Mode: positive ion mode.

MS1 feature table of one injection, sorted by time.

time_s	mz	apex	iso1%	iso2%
987	598.641	1.7e1	-	-
987	720.748	1.6e1	-	-
987	147.935	1.1e1	-	-
988	596.610	4.6e1	-	-
988	577.547	3.1e1	-	-
988	443.339	2.8e1	-	-
988	531.444	2.6e1	-	-
988	145.957	1.7e1	-	-
988	136.024	1.4e1	-	-
988	764.538	1.2e1	-	-
988	605.578	3.8e1	-	-
988	184.989	2.5e1	-	-
988	575.542	2.5e1	-	-
988	399.314	2.3e1	-	-
988	217.109	2.2e1	-	-
988	371.280	2.2e1	-	-
988	616.456	1.4e1	-	-
988	695.731	1.1e1	-	-
989	617.571	3.7e1	-	-
989	663.652	3.0e1	-	-
989	643.603	2.6e1	-	-
989	103.958	2.4e1	-	-
989	613.177	2.4e1	-	-
989	140.998	2.1e1	-	-
989	626.600	3.3e1	-	-
989	341.274	2.1e1	-	-
989	749.544	2.1e1	-	-
989	704.718	2.0e1	-	-
989	682.649	2.0e1	-	-
989	541.560	1.9e1	-	-
989	813.499	1.7e1	-	-
989	371.285	1.7e1	-	-
990	595.599	4.0e1	-	-
990	526.535	3.8e1	-	-
990	385.300	3.4e1	-	-
990	603.563	3.3e1	-	-
990	597.622	2.7e1	-	-
990	445.319	2.6e1	-	-
990	700.557	2.5e1	-	-
990	680.698	2.4e1	-	-
990	459.347	1.5e1	-	-
990	186.988	1.3e1	-	-
990	102.096	1.3e1	-	-
990	129.989	1.2e1	-	-
990	685.627	2.3e1	-	-
990	509.481	2.0e1	-	-
990	112.087	2.0e1	-	-
990	751.536	1.7e1	-	-
991	625.202	4.6e1	-	-
991	553.549	3.6e1	-	-
991	647.629	2.7e1	-	-
991	570.470	2.4e1	-	-
991	506.469	1.8e1	-	-
991	482.467	1.5e1	-	-
991	136.028	1.5e1	-	-
991	512.417	1.3e1	-	-
991	625.213	4.5e1	-	-
991	548.509	4.0e1	-	-
991	656.583	3.9e1	-	-
991	555.571	2.2e1	-	-
991	531.391	2.1e1	-	-
991	484.391	2.1e1	-	-
991	575.399	1.4e1	-	-
991	149.935	9.1e0	-	-
992	524.521	3.8e1	-	-
992	638.217	2.4e1	-	-
992	533.477	2.2e1	-	-
992	141.985	1.6e1	-	-
992	712.694	1.3e1	-	-
992	628.197	1.1e1	-	-
992	650.662	4.8e1	-	-
992	540.549	3.7e1	-	-
992	658.623	3.1e1	-	-
992	635.626	3.1e1	-	-
992	546.507	2.8e1	-	-
992	661.499	2.8e1	-	-
992	561.524	2.6e1	-	-
992	335.279	1.4e1	-	-
992	171.150	1.3e1	-	-
992	738.702	1.2e1	-	-
993	536.513	4.0e1	-	-
993	626.207	3.6e1	-	-
993	583.602	2.5e1	-	-
993	599.517	2.0e1	-	-
993	500.523	1.2e1	-	-
993	538.536	4.5e1	-	-
993	401.289	3.8e1	-	-
993	589.539	3.3e1	-	-
993	498.510	2.0e1	-	-
994	146.984	4.4e1	-	-
994	613.186	3.4e1	-	-
994	570.597	2.5e1	-	-
994	327.259	1.9e1	-	-
994	495.470	1.3e1	-	-
994	265.971	1.2e1	-	-
994	662.658	4.7e1	-	-
994	666.672	3.6e1	-	-
994	688.666	3.4e1	-	-
994	652.679	3.2e1	-	-
994	598.627	2.0e1	-	-
994	544.484	1.5e1	-	-
995	525.521	3.5e1	-	-
995	615.560	2.5e1	-	-
995	586.526	2.3e1	-	-
995	452.409	1.8e1	-	-
995	705.695	1.7e1	-	-
995	415.305	1.6e1	-	-
995	763.534	1.5e1	-	-
995	105.957	1.3e1	-	-
995	610.617	4.7e1	-	-
995	534.505	2.8e1	-	-
995	684.639	2.4e1	-	-
995	556.576	2.3e1	-	-
995	250.179	2.0e1	-	-
995	145.961	1.2e1	-	-
996	624.639	3.9e1	-	-
996	631.585	3.8e1	-	-
996	680.664	3.3e1	-	-
996	663.453	2.0e1	-	-
996	139.997	2.0e1	-	-
996	758.728	1.6e1	-	-
996	765.539	1.4e1	-	-
996	653.671	1.2e1	-	-
996	619.592	3.9e1	-	-
996	678.677	3.7e1	-	-
996	512.518	2.4e1	-	-
996	102.090	1.9e1	-	-
996	533.490	1.5e1	-	-
996	638.208	1.4e1	-	-
996	533.364	1.2e1	-	-
997	622.632	4.8e1	-	-
997	633.609	3.8e1	-	-
997	615.555	3.4e1	-	-
997	551.535	3.1e1	-	-
997	561.516	2.9e1	-	-
997	626.571	2.6e1	-	-
997	670.640	2.2e1	-	-
997	529.423	2.2e1	-	-
997	112.086	1.7e1	-	-
997	514.524	1.6e1	-	-
997	440.362	1.4e1	-	-
997	610.624	4.5e1	-	-
997	602.558	4.1e1	-	-
997	357.267	3.6e1	-	-
997	579.551	3.2e1	-	-
997	485.389	2.7e1	-	-
997	510.512	2.6e1	-	-
997	532.485	2.0e1	-	-
997	494.458	1.9e1	-	-
997	129.993	1.5e1	-	-
997	136.021	1.4e1	-	-
997	517.454	1.4e1	-	-
997	304.980	1.1e1	-	-
998	605.562	3.9e1	-	-
998	591.564	3.7e1	-	-
998	652.666	3.6e1	-	-
998	638.650	3.4e1	-	-
998	661.641	2.9e1	-	-
998	558.497	2.5e1	-	-
998	506.466	2.5e1	-	-
998	535.492	2.4e1	-	-
998	518.466	1.7e1	-	-
998	386.303	9.1e0	-	-
998	142.102	9.1e0	-	-
998	596.613	4.8e1	-	-
998	617.577	3.3e1	-	-
998	547.496	2.8e1	-	-
998	672.648	2.6e1	-	-
998	484.488	1.6e1	-	-
998	500.505	1.2e1	-	-
999	567.574	2.6e1	-	-
999	520.482	2.1e1	-	-
999	643.597	1.9e1	-	-
999	397.336	1.7e1	-	-
999	726.679	1.5e1	-	-
1000	538.530	4.9e1	-	-
1000	436.350	3.8e1	-	-
1000	718.714	2.0e1	-	-
1000	680.719	1.8e1	-	-
1000	545.467	1.6e1	-	-
1000	639.553	1.5e1	-	-
1000	642.603	3.3e1	-	-
1000	422.337	3.0e1	-	-
1000	385.290	2.7e1	-	-
1000	273.173	2.2e1	-	-
1000	430.248	2.1e1	-	-
1000	486.502	1.1e1	-	-
1001	167.038	4.6e1	-	-
1001	596.607	4.5e1	-	-
1001	664.676	3.4e1	-	-
1001	623.634	2.9e1	-	-
1001	424.367	1.3e1	-	-
1001	577.545	2.9e1	-	-
1001	572.527	2.1e1	-	-
1001	105.956	8.1e0	-	-
1002	603.554	3.7e1	-	-
1002	561.512	3.1e1	-	-
1002	549.511	2.6e1	-	-
1002	599.517	2.5e1	-	-
1002	533.373	1.9e1	-	-
1002	331.212	1.2e1	-	-
1002	783.576	4.3e1	-	-
1002	659.621	2.9e1	-	-
1002	617.582	2.4e1	-	-
1002	102.076	1.2e1	-	-
1002	528.561	1.1e1	-	-
1002	479.440	9.1e0	-	-
1003	678.680	4.2e1	-	-
1003	607.603	3.9e1	-	-
1003	540.546	3.1e1	-	-
1003	643.596	2.6e1	-	-
1003	525.520	2.1e1	-	-
1003	665.680	1.6e1	-	-
1003	735.753	1.2e1	-	-
1003	517.446	1.1e1	-	-
1003	593.581	4.5e1	-	-
1003	632.610	4.4e1	-	-
1003	621.608	4.1e1	-	-
1003	548.518	3.6e1	-	-
1003	623.617	3.5e1	-	-
1003	560.518	3.1e1	-	-
1003	445.316	2.5e1	-	-
1003	139.991	1.0e1	-	-
1004	644.608	3.9e1	-	-
1004	629.582	2.4e1	-	-
1004	661.652	2.3e1	-	-
1004	584.615	2.0e1	-	-
1004	182.194	4.8e1	-	-
1004	624.643	3.7e1	-	-
1004	399.312	3.0e1	-	-
1004	641.569	2.2e1	-	-
1004	528.549	2.2e1	-	-
1004	273.167	1.9e1	-	-
1004	495.474	1.6e1	-	-
1004	541.448	1.5e1	-	-
1004	493.460	1.4e1	-	-
1004	585.488	1.4e1	-	-
1005	406.331	3.5e1	-	-
1005	647.634	3.3e1	-	-
1005	663.480	2.6e1	-	-
1005	507.461	1.9e1	-	-
1005	167.036	1.8e1	-	-
1005	730.710	1.7e1	-	-
1005	521.484	1.7e1	-	-
1005	531.377	1.5e1	-	-
1005	430.339	1.0e1	-	-
1005	401.294	3.5e1	-	-
1005	706.713	3.3e1	-	-
1005	544.478	1.7e1	-	-
1005	526.433	1.5e1	-	-
1006	564.545	4.5e1	-	-
1006	674.662	4.2e1	-	-
1006	508.482	2.7e1	-	-
1006	559.498	2.4e1	-	-
1006	506.478	2.1e1	-	-
1006	563.527	3.5e1	-	-
1006	512.509	2.7e1	-	-
1006	217.105	2.6e1	-	-
1006	697.655	1.7e1	-	-
1006	655.587	1.7e1	-	-
1006	658.509	1.3e1	-	-
1006	359.245	1.2e1	-	-
1007	660.647	3.9e1	-	-
1007	633.616	3.9e1	-	-
1007	621.614	3.7e1	-	-
1007	546.503	2.4e1	-	-
1007	625.645	2.4e1	-	-
1007	568.585	4.6e1	-	-
1007	149.028	4.1e1	-	-
1007	635.622	3.8e1	-	-
1007	664.673	3.6e1	-	-
1007	641.581	2.7e1	-	-
1007	506.467	1.8e1	-	-
1007	136.025	1.2e1	-	-
1008	338.343	4.6e1	-	-
1008	526.530	3.8e1	-	-
1008	548.522	3.8e1	-	-
1008	601.530	3.3e1	-	-
1008	534.497	2.8e1	-	-
1008	392.298	2.5e1	-	-
1008	525.509	2.4e1	-	-
1008	587.526	2.3e1	-	-
1008	327.254	1.6e1	-	-
1008	386.300	1.1e1	-	-
1008	658.627	3.6e1	-	-
1008	688.663	3.5e1	-	-
1008	678.677	3.4e1	-	-
1008	642.593	2.9e1	-	-
1008	523.493	2.8e1	-	-
1008	457.332	1.3e1	-	-
1008	147.936	1.1e1	-	-
1008	717.580	1.0e1	-	-
1008	501.405	1.0e1	-	-
1009	570.593	2.9e1	-	-
1009	745.610	2.1e1	-	-
1009	520.487	3.2e1	-	-
1009	600.539	2.8e1	-	-
1009	547.497	2.3e1	-	-
1009	542.571	2.1e1	-	-
1009	577.390	1.8e1	-	-
1009	533.379	1.6e1	-	-
1009	444.334	9.0e0	-	-
1010	660.629	4.8e1	-	-
1010	538.536	4.7e1	-	-
1010	750.524	2.7e1	-	-
1010	597.608	2.7e1	-	-
1010	583.596	2.7e1	-	-
1010	586.525	2.6e1	-	-
1010	558.097	1.8e1	-	-
1010	685.649	1.7e1	-	-
1010	538.529	4.6e1	-	-
1010	554.569	4.5e1	-	-
1010	581.584	3.3e1	-	-
1010	567.565	2.8e1	-	-
1010	584.611	2.2e1	-	-
1010	511.499	1.8e1	-	-
1010	480.454	1.5e1	-	-
1010	528.553	1.4e1	-	-
1010	512.410	1.1e1	-	-
1011	636.648	3.9e1	-	-
1011	557.108	3.3e1	-	-
1011	629.573	3.2e1	-	-
1011	649.636	3.2e1	-	-
1011	560.512	3.0e1	-	-
1011	704.695	3.0e1	-	-
1011	535.493	3.0e1	-	-
1011	558.512	1.7e1	-	-
1011	675.534	1.3e1	-	-
1011	650.645	4.7e1	-	-
1011	605.576	4.4e1	-	-
1011	630.597	4.2e1	-	-
1011	551.536	3.2e1	-	-
1011	561.508	2.5e1	-	-
1011	599.516	2.4e1	-	-
1011	626.553	1.9e1	-	-
1011	519.133	1.6e1	-	-
1012	393.299	4.6e1	-	-
1012	652.649	4.2e1	-	-
1012	406.330	3.2e1	-	-
1012	510.498	3.1e1	-	-
1012	552.183	3.1e1	-	-
1012	549.517	2.7e1	-	-
1012	537.516	2.4e1	-	-
1012	625.534	2.1e1	-	-
1012	533.488	2.1e1	-	-
1012	514.533	1.9e1	-	-
1012	541.554	1.7e1	-	-
1012	517.457	1.2e1	-	-
1012	419.322	9.1e0	-	-
1012	646.619	3.9e1	-	-
1012	642.589	3.1e1	-	-
1012	583.586	2.7e1	-	-
1012	742.710	2.0e1	-	-
1012	577.405	1.8e1	-	-
1012	619.433	1.7e1	-	-
1013	639.577	2.7e1	-	-
1013	668.636	2.5e1	-	-
1013	698.673	2.4e1	-	-
1013	659.625	2.4e1	-	-
1013	584.623	1.8e1	-	-
1013	429.243	1.3e1	-	-
1013	660.634	4.9e1	-	-
1013	621.614	4.2e1	-	-
1013	676.654	3.9e1	-	-
1013	603.565	3.1e1	-	-
1013	399.310	2.7e1	-	-
1013	764.538	2.4e1	-	-
1013	570.478	2.3e1	-	-
1013	712.661	1.8e1	-	-
1013	531.386	1.6e1	-	-
1014	601.551	3.6e1	-	-
1014	551.530	3.6e1	-	-
1014	587.521	3.3e1	-	-
1014	506.459	2.3e1	-	-
1014	559.497	1.8e1	-	-
1014	341.273	1.5e1	-	-
1014	661.492	1.3e1	-	-
1014	493.458	1.2e1	-	-
1014	357.261	3.9e1	-	-
1014	704.686	3.4e1	-	-
1014	561.517	3.2e1	-	-
1014	655.589	2.7e1	-	-
1014	525.512	2.2e1	-	-
1014	102.091	2.2e1	-	-
1014	684.650	2.1e1	-	-
1014	515.426	1.0e1	-	-
1015	688.676	3.7e1	-	-
1015	563.526	3.2e1	-	-
1015	556.592	2.2e1	-	-
1015	683.617	1.9e1	-	-
1015	644.616	3.7e1	-	-
1015	704.700	3.6e1	-	-
1015	577.543	3.5e1	-	-
1015	651.649	3.5e1	-	-
1015	567.563	3.1e1	-	-
1015	217.112	2.1e1	-	-
1015	699.637	1.7e1	-	-
1015	507.469	1.6e1	-	-
1016	609.609	3.7e1	-	-
1016	595.600	3.5e1	-	-
